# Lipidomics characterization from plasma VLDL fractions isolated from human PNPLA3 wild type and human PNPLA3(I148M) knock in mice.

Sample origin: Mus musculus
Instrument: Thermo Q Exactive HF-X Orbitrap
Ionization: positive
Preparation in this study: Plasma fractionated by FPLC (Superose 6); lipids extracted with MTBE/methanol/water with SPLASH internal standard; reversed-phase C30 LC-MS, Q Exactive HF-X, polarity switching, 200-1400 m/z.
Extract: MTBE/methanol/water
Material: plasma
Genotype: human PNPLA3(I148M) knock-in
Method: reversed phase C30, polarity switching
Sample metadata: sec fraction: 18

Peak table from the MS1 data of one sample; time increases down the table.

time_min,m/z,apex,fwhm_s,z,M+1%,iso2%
22.15,549.5376,2.2e5,68,-,-,-
22.15,990.8675,2.0e5,61,-,-,-
22.16,982.8779,3.3e5,6,-,-,-
22.16,209.1649,1.8e5,17,-,-,-
22.16,232.1545,1.7e5,45,-,-,-
22.16,338.2175,1.6e5,19,-,-,-
22.18,705.5907,2.3e5,59,-,-,-
22.18,787.6876,1.4e5,4,-,-,-
22.19,287.1465,2.1e5,61,-,-,-
22.19,829.7989,2.1e5,14,-,-,-
22.19,381.3405,1.6e5,20,-,-,-
22.19,425.2872,1.6e5,11,-,-,-
22.19,815.7174,1.4e5,9,-,-,-
22.19,937.0043,1.4e5,11,-,-,-
22.19,248.1119,1.3e5,15,-,-,-
22.21,252.1809,1.5e5,8,-,-,-
22.21,339.1776,1.3e5,6,-,-,-
22.21,258.1561,1.3e5,6,-,-,-
22.22,744.6741,1.9e5,29,-,-,-
22.22,272.1855,1.6e5,8,-,-,-
22.22,211.1441,1.3e5,10,-,-,-
22.24,1007.8639,3.7e5,84,-,-,-
22.24,680.5787,3.5e5,82,-,-,-
22.24,686.4399,1.8e5,22,-,-,-
22.24,297.1671,1.6e5,10,-,-,-
22.24,276.1570,1.4e5,9,-,-,-
22.24,368.3159,1.3e5,8,-,-,-
22.25,278.1601,1.6e5,13,-,-,-
22.25,360.3237,1.6e5,16,-,-,-
22.25,757.6936,1.4e5,6,-,-,-
22.27,722.5891,4.7e5,64,-,-,-
22.27,759.6732,3.8e5,89,-,-,-
22.27,378.3210,1.7e5,12,-,-,-
22.27,475.3936,1.7e5,7,-,-,-
22.27,210.0985,1.6e5,13,-,-,-
22.27,466.3767,1.6e5,33,-,-,-
22.27,254.1610,1.4e5,5,-,-,-
22.28,444.3237,2.3e5,49,-,-,-
22.28,970.8827,2.3e5,4,-,-,-
22.28,331.2092,1.9e5,28,-,-,-
22.28,224.1497,1.8e5,13,-,-,-
22.28,994.0710,1.8e5,11,-,-,-
22.28,694.6905,1.4e5,10,-,-,-
22.30,886.8228,3.7e5,4,-,-,-
22.30,942.8488,2.8e5,3,-,-,-
22.30,875.7551,2.3e5,41,-,-,-
22.30,561.5721,2.0e5,37,-,-,-
22.30,769.6922,1.9e5,11,-,-,-
22.30,452.3581,1.9e5,18,-,-,-
22.30,245.1361,1.8e5,42,-,-,-
22.30,288.1301,1.7e5,14,-,-,-
22.30,914.8536,1.7e5,5,-,-,-
22.30,213.1710,1.6e5,9,-,-,-
22.31,266.1728,3.4e5,62,-,-,-
22.31,673.6974,2.8e5,46,-,-,-
22.31,320.2558,2.0e5,27,-,-,-
22.31,263.0815,1.8e5,29,-,-,-
22.31,341.1569,1.8e5,29,-,-,-
22.31,335.9782,1.7e5,8,-,-,-
22.31,224.8935,1.6e5,11,-,-,-
22.31,204.1239,1.5e5,23,-,-,-
22.31,335.2191,1.2e5,7,-,-,-
22.33,898.7928,1.8e5,6,-,-,-
22.33,837.5916,1.5e5,7,-,-,-
22.33,841.7621,1.5e5,4,-,-,-
22.33,301.1261,1.5e5,10,-,-,-
22.33,238.1913,1.5e5,5,-,-,-
22.33,218.1081,1.4e5,6,-,-,-
22.36,350.2663,4.0e5,62,-,-,-
22.36,911.7755,2.5e5,6,-,-,-
22.36,430.3642,2.1e5,82,-,-,-
22.36,291.2538,1.8e5,27,-,-,-
22.36,701.7295,1.6e5,16,-,-,-
22.36,522.5094,1.5e5,8,-,-,-
22.37,204.1595,1.8e5,57,-,-,-
22.37,591.5657,1.8e5,43,-,-,-
22.37,966.0404,1.7e5,29,-,-,-
22.37,327.1776,1.5e5,13,-,-,-
22.37,245.1609,1.4e5,7,-,-,-
22.39,726.6113,2.8e5,84,-,-,-
22.39,739.7043,1.9e5,11,-,-,-
22.39,940.8669,1.9e5,4,-,-,-
22.39,207.1492,1.6e5,30,-,-,-
22.39,407.3349,1.6e5,12,-,-,-
22.39,240.1080,1.4e5,9,-,-,-
22.40,392.3134,3.7e5,62,-,-,-
22.40,982.8790,3.2e5,5,-,-,-
22.40,321.2643,1.8e5,26,-,-,-
22.40,1050.1333,1.6e5,20,-,-,-
22.40,537.5254,1.5e5,5,-,-,-
22.40,730.6612,1.4e5,10,-,-,-
22.40,266.2227,1.2e5,8,-,-,-
22.41,268.1398,1.9e5,18,-,-,-
22.41,241.0695,1.6e5,12,-,-,-
22.43,1003.9005,3.9e5,6,1,73,-
22.43,227.1001,3.6e5,86,-,-,-
22.43,937.8185,3.5e5,6,1,79,-
22.43,867.7794,2.8e5,4,1,75,-
22.43,744.6749,1.9e5,19,-,-,-
22.43,1071.9396,1.6e5,12,-,-,-
22.44,344.1761,3.4e5,86,-,-,-
22.44,237.1331,2.5e5,87,-,-,-
22.44,265.1269,2.2e5,17,-,-,-
22.44,406.2929,2.0e5,55,-,-,-
22.44,1022.1030,2.0e5,35,-,-,-
22.44,743.6779,2.0e5,56,-,-,-
22.44,301.1622,1.8e5,24,-,-,-
22.44,270.1425,1.7e5,25,-,-,-
22.44,252.1810,1.7e5,10,-,-,-
22.44,571.4616,1.5e5,20,-,-,-
22.46,390.2978,2.4e5,83,-,-,-
22.46,1154.1533,1.8e5,23,-,-,-
22.46,309.1536,1.7e5,27,-,-,-
22.46,356.2853,1.6e5,28,-,-,-
22.46,1049.1302,1.6e5,20,-,-,-
22.46,224.1499,1.6e5,9,-,-,-
22.46,475.3937,1.4e5,8,-,-,-
22.47,937.0056,1.5e5,16,-,-,-
22.49,914.8543,3.3e5,6,1,56,-
22.49,452.3580,1.7e5,16,-,-,-
22.49,970.8837,1.5e5,5,-,-,-
22.49,509.4746,1.4e5,12,-,-,-
22.50,911.8071,4.5e5,6,-,-,-
22.50,956.8647,3.0e5,7,-,-,-
22.50,297.1920,1.2e5,6,-,-,-
22.52,977.8863,3.1e5,7,1,68,-
22.52,440.3140,2.0e5,13,-,-,-
22.52,323.1826,1.6e5,15,-,-,-
22.52,337.2342,1.6e5,54,-,-,-
22.52,225.2073,1.4e5,9,-,-,-
22.52,409.3718,1.4e5,11,-,-,-
22.53,740.7025,2.0e5,13,-,-,-
22.53,421.3646,1.5e5,6,-,-,-
22.53,830.7103,1.3e5,11,-,-,-
22.53,372.2802,1.3e5,16,-,-,-
22.55,283.2243,3.2e5,61,-,-,-
22.55,551.2409,3.0e5,63,-,-,-
22.55,524.3674,1.7e5,22,-,-,-
22.55,689.6421,1.2e5,12,-,-,-
22.56,275.1234,4.8e5,64,-,-,-
22.56,207.0852,3.1e5,59,-,-,-
22.56,483.2719,2.1e5,60,-,-,-
22.56,522.5090,1.7e5,19,-,-,-
22.56,251.1252,1.6e5,15,-,-,-
22.56,240.1079,1.6e5,14,-,-,-
22.56,293.1969,1.5e5,12,-,-,-
22.56,310.1122,1.4e5,7,-,-,-
22.56,723.5216,1.3e5,7,-,-,-
22.56,263.1865,1.3e5,7,-,-,-
22.58,517.2565,4.2e5,62,-,-,-
22.58,409.3120,3.5e5,83,-,-,-
22.58,993.0683,2.8e5,46,-,-,-
22.58,761.6709,2.8e5,58,-,-,-
22.58,409.1982,2.6e5,55,-,-,-
22.58,814.7150,2.3e5,20,-,-,-
22.58,773.7867,2.2e5,10,-,-,-
22.58,965.0364,2.1e5,38,-,-,-
22.58,307.2490,2.0e5,68,-,-,-
22.58,425.2872,1.7e5,16,-,-,-
22.58,218.1081,1.6e5,18,-,-,-
22.58,230.1750,1.5e5,7,-,-,-
22.58,216.1595,1.4e5,15,-,-,-
22.58,222.1347,1.2e5,6,-,-,-
22.59,421.3517,2.6e5,78,-,-,-
22.59,369.2976,2.1e5,55,-,-,-
22.59,278.1601,1.9e5,130,-,-,-
22.59,323.1452,1.8e5,60,-,-,-
22.59,243.1565,1.8e5,24,-,-,-
22.59,1072.0649,1.7e5,6,-,-,-
22.59,969.8904,1.7e5,9,-,-,-
22.59,255.2178,1.7e5,40,-,-,-
22.59,327.1777,1.5e5,11,-,-,-
22.61,770.6896,3.0e5,57,-,-,-
22.61,325.2598,1.6e5,12,-,-,-
22.61,951.8720,1.5e5,4,-,-,-
22.62,766.7180,2.7e5,61,-,-,-
22.62,885.7892,2.1e5,4,-,-,-
22.62,739.7042,1.6e5,7,-,-,-
22.64,709.6136,4.3e5,83,-,-,-
22.64,946.8801,3.7e5,10,1,66,-
22.64,701.7288,2.0e5,40,-,-,-
22.64,769.6930,1.9e5,20,-,-,-
22.64,210.0851,1.7e5,29,-,-,-
22.65,751.6330,2.4e5,20,-,-,-
22.65,373.1832,1.7e5,11,-,-,-
22.65,1155.1548,1.7e5,24,-,-,-
22.65,301.1262,1.6e5,18,-,-,-
22.65,297.1671,1.5e5,13,-,-,-
22.65,228.1456,1.4e5,5,-,-,-
22.67,235.1302,1.7e5,42,-,-,-
22.67,360.3237,1.5e5,20,-,-,-
22.67,263.1115,1.2e5,7,-,-,-
22.68,1049.1309,2.0e5,11,-,-,-
22.68,457.2774,1.5e5,11,-,-,-
22.68,229.1048,1.4e5,29,-,-,-
22.70,942.8853,3.2e5,5,1,94,-
22.70,378.3211,1.6e5,5,-,-,-
22.71,286.2375,1.9e5,75,-,-,-
22.71,261.1961,1.7e5,81,-,-,-
22.71,791.6897,1.6e5,58,-,-,-
22.73,265.0907,3.6e5,236,-,-,-
22.73,345.1884,1.7e5,11,-,-,-
22.73,310.3103,1.7e5,13,-,-,-
22.73,291.2538,1.6e5,5,-,-,-
22.74,1070.0579,3.8e5,181,-,-,-
22.74,665.5994,3.5e5,19,-,-,-
22.74,294.1550,3.5e5,18,-,-,-
22.74,290.2337,3.3e5,22,-,-,-
22.74,360.1803,2.9e5,7,-,-,-
22.74,914.8541,2.7e5,6,-,-,-
22.74,343.1538,2.0e5,5,-,-,-
22.74,972.8961,1.9e5,15,-,-,-
22.74,285.1922,1.9e5,5,-,-,-
22.74,364.3051,1.8e5,10,-,-,-
22.74,263.1866,1.6e5,9,-,-,-
22.74,432.2383,1.6e5,3,-,-,-
22.75,278.2688,4.7e5,9,-,-,-
22.75,231.1592,4.7e5,13,-,-,-
22.75,351.3298,2.7e5,132,-,-,-
22.75,533.5408,2.5e5,141,-,-,-
22.75,667.6627,2.4e5,121,-,-,-
22.75,404.3313,2.2e5,7,-,-,-
22.75,368.3160,2.1e5,6,-,-,-
22.75,361.0332,2.0e5,14,-,-,-
22.75,212.1758,1.9e5,106,-,-,-
22.75,217.1198,1.8e5,51,-,-,-
22.75,549.4816,1.7e5,11,-,-,-
22.75,466.4053,1.6e5,6,-,-,-
22.75,420.3468,1.5e5,9,-,-,-
22.77,297.1220,4.9e5,246,-,-,-
22.77,419.3153,4.1e5,9,-,-,-
22.77,968.8840,3.8e5,63,-,-,-
22.77,723.5125,3.7e5,7,1,44,-
22.77,245.2262,3.7e5,4,-,-,-
22.77,313.2880,3.5e5,5,-,-,-
22.77,1042.0256,3.5e5,45,-,-,-
22.77,261.2576,3.3e5,4,-,-,-
22.77,363.3103,3.2e5,104,-,-,-
22.77,384.3471,3.0e5,11,-,-,-
22.77,986.9109,2.7e5,6,1,99,-
22.77,995.9865,2.7e5,5,1,79,-
22.77,638.6278,2.6e5,25,-,-,-
22.77,1127.1244,2.6e5,179,-,-,-
22.77,306.3002,2.5e5,4,-,-,-
22.77,209.1648,2.3e5,35,-,-,-
22.77,216.1456,2.1e5,7,-,-,-
22.77,214.1801,2.1e5,185,-,-,-
22.77,321.2643,2.1e5,45,-,-,-
22.77,329.2447,1.9e5,11,-,-,-
22.77,211.1440,1.8e5,13,-,-,-
22.78,261.2424,4.6e5,9,-,-,-
22.78,336.3258,4.5e5,62,-,-,-
22.78,964.9094,4.1e5,10,-,-,-
22.78,658.6515,4.0e5,4,-,-,-
22.78,591.5681,3.6e5,6,-,-,-
22.78,364.3421,3.6e5,154,-,-,-
22.78,332.1490,3.5e5,8,-,-,-
22.78,279.0932,3.5e5,12,-,-,-
22.78,713.6559,3.5e5,18,1,45,-
22.78,209.1536,3.4e5,67,-,-,-
22.78,224.8913,2.9e5,17,-,-,-
22.78,371.3155,2.8e5,8,-,-,-
22.78,637.6248,2.7e5,95,-,-,-
22.78,205.1951,2.7e5,5,-,-,-
22.78,537.5057,2.6e5,13,-,-,-
22.78,279.1581,2.6e5,16,-,-,-
22.78,567.4924,2.4e5,6,-,-,-
22.78,509.4749,2.4e5,18,-,-,-
22.78,494.4771,2.3e5,13,-,-,-
22.78,211.1692,2.3e5,20,-,-,-
22.78,283.1872,2.3e5,69,-,-,-
22.78,388.3420,2.1e5,5,-,-,-
22.78,277.2021,2.0e5,56,-,-,-
22.78,225.2073,1.9e5,17,-,-,-
22.78,239.1043,1.9e5,8,-,-,-
22.78,561.5717,1.9e5,8,-,-,-
22.78,211.0965,1.9e5,15,-,-,-
22.78,280.2211,1.5e5,6,-,-,-
22.80,277.1282,4.4e5,56,-,-,-
22.80,493.4734,4.4e5,112,-,-,-
22.80,231.0935,4.0e5,11,-,-,-
22.80,227.2117,3.7e5,50,-,-,-
22.80,272.9697,2.7e5,66,-,-,-
22.80,222.1713,2.6e5,15,-,-,-
22.80,438.3366,2.5e5,12,-,-,-
22.80,453.3252,2.4e5,68,-,-,-
22.80,450.3367,2.4e5,5,-,-,-
22.80,717.7241,2.3e5,8,-,-,-
22.80,328.2845,2.2e5,10,-,-,-
22.80,212.1950,2.1e5,8,-,-,-
22.80,371.1018,2.0e5,9,-,-,-
22.80,313.9962,1.9e5,56,-,-,-
22.80,309.1532,1.7e5,11,-,-,-
22.80,303.2539,1.3e5,9,-,-,-
22.81,239.1270,4.8e5,32,-,-,-
22.81,219.0860,3.1e5,26,-,-,-
22.81,224.8947,2.6e5,13,-,-,-
22.81,577.5703,2.2e5,21,-,-,-
22.81,408.3324,2.0e5,30,-,-,-
22.81,207.1492,1.7e5,11,-,-,-
22.81,453.3981,1.7e5,37,-,-,-
22.81,231.1702,1.3e5,11,-,-,-
22.83,420.3319,3.2e5,11,-,-,-
22.83,565.5574,2.4e5,8,-,-,-
22.83,469.3932,2.0e5,27,-,-,-
22.84,894.8486,4.1e5,10,1,65,-
22.84,510.4044,3.0e5,47,-,-,-
22.84,1072.0627,1.8e5,7,-,-,-
22.84,310.1121,1.6e5,5,-,-,-
22.86,1071.9390,1.9e5,5,-,-,-
22.86,225.1600,1.4e5,7,-,-,-
22.86,329.1570,1.4e5,5,-,-,-
22.86,313.1982,1.3e5,5,-,-,-
22.87,748.5241,2.8e5,146,-,-,-
22.87,947.8832,2.2e5,4,-,-,-
22.89,965.0369,2.7e5,147,1,62,-
22.89,752.5214,2.5e5,148,-,-,-
22.89,365.1922,1.9e5,72,-,-,-
22.90,992.9033,2.4e5,5,1,77,-
22.90,432.2382,1.8e5,89,-,-,-
22.90,730.6605,1.8e5,5,-,-,-
22.90,600.4683,1.5e5,6,-,-,-
22.92,1099.0930,3.2e5,192,-,-,-
22.92,444.3237,2.3e5,146,-,-,-
22.92,739.7034,1.8e5,12,-,-,-
22.92,452.3583,1.6e5,14,-,-,-
22.92,297.1671,1.6e5,22,-,-,-
22.92,207.1492,1.6e5,4,-,-,-
22.92,745.7554,1.6e5,7,-,-,-
22.92,743.6779,1.5e5,12,-,-,-
22.93,413.2661,4.7e5,149,1,35,-
22.93,1126.1212,3.0e5,47,-,-,-
22.93,1043.0302,2.9e5,186,-,-,-
22.93,668.6180,1.9e5,12,-,-,-
22.93,1154.1533,1.7e5,19,-,-,-
22.93,212.1587,1.7e5,8,-,-,-
22.93,205.0748,1.5e5,20,-,-,-
22.93,335.9782,1.5e5,11,-,-,-
22.93,740.7021,1.4e5,6,-,-,-
22.93,327.3005,1.4e5,11,-,-,-
22.94,986.9063,3.5e5,13,-,-,-
22.96,257.1360,1.2e5,7,-,-,-
22.97,1155.1555,1.9e5,24,-,-,-
22.97,214.2165,1.8e5,29,-,-,-
22.97,744.6753,1.5e5,5,-,-,-
22.99,381.1495,3.0e5,240,-,-,-
22.99,457.2774,2.1e5,38,-,-,-
22.99,259.1519,1.7e5,7,-,-,-
22.99,216.1456,1.7e5,6,-,-,-
22.99,477.4783,1.7e5,41,-,-,-
22.99,524.3674,1.6e5,62,-,-,-
22.99,365.1549,1.5e5,13,-,-,-
22.99,341.1933,1.1e5,11,-,-,-
23.00,406.3291,4.5e5,147,-,-,-
23.00,332.1489,1.9e5,21,-,-,-
23.00,686.4399,1.8e5,16,-,-,-
23.00,878.8544,1.7e5,7,-,-,-
23.00,220.1057,1.6e5,7,-,-,-
23.00,249.1328,1.4e5,8,-,-,-
23.00,222.1712,1.3e5,9,-,-,-
23.00,364.3056,1.3e5,6,-,-,-
23.02,944.9018,2.5e5,4,-,-,-
23.02,341.1569,1.9e5,12,-,-,-
23.03,1022.1028,2.2e5,148,-,-,-
23.03,327.1777,1.8e5,11,-,-,-
23.05,966.8849,2.4e5,5,-,-,-
23.05,357.1518,1.7e5,18,-,-,-
23.06,267.1433,1.5e5,23,-,-,-
23.08,765.7198,2.0e5,39,-,-,-
23.08,235.1176,1.8e5,49,-,-,-
23.08,852.8385,1.6e5,4,-,-,-
23.08,440.3138,1.6e5,14,-,-,-
23.08,229.1048,1.5e5,12,-,-,-
23.08,279.1576,1.4e5,11,-,-,-
23.08,311.1827,1.4e5,27,-,-,-
23.08,264.1811,1.3e5,10,-,-,-
23.09,281.1221,3.6e5,214,-,-,-
23.09,960.8950,3.6e5,7,-,-,-
23.09,970.9159,2.1e5,5,-,-,-
23.09,769.6916,1.9e5,7,-,-,-
23.09,210.0850,1.8e5,57,-,-,-
23.09,1050.1341,1.8e5,81,-,-,-
23.09,263.1115,1.6e5,28,-,-,-
23.09,496.3848,1.6e5,22,-,-,-
23.09,723.5227,1.5e5,6,-,-,-
23.09,243.0193,1.4e5,8,-,-,-
23.09,305.1573,1.4e5,9,-,-,-
23.11,443.1830,4.1e5,146,-,-,-
23.11,406.2930,2.3e5,146,-,-,-
23.11,740.5779,2.3e5,21,-,-,-
23.11,224.1500,1.8e5,12,-,-,-
23.11,301.1262,1.8e5,62,-,-,-
23.11,293.2085,1.4e5,6,-,-,-
23.11,729.7599,1.2e5,17,-,-,-
23.12,374.3028,4.9e5,146,-,-,-
23.12,735.6380,1.7e5,17,-,-,-
23.12,466.3762,1.6e5,7,-,-,-
23.12,522.5091,1.4e5,11,-,-,-
23.13,537.5056,1.6e5,12,-,-,-
23.13,730.6569,1.5e5,9,-,-,-
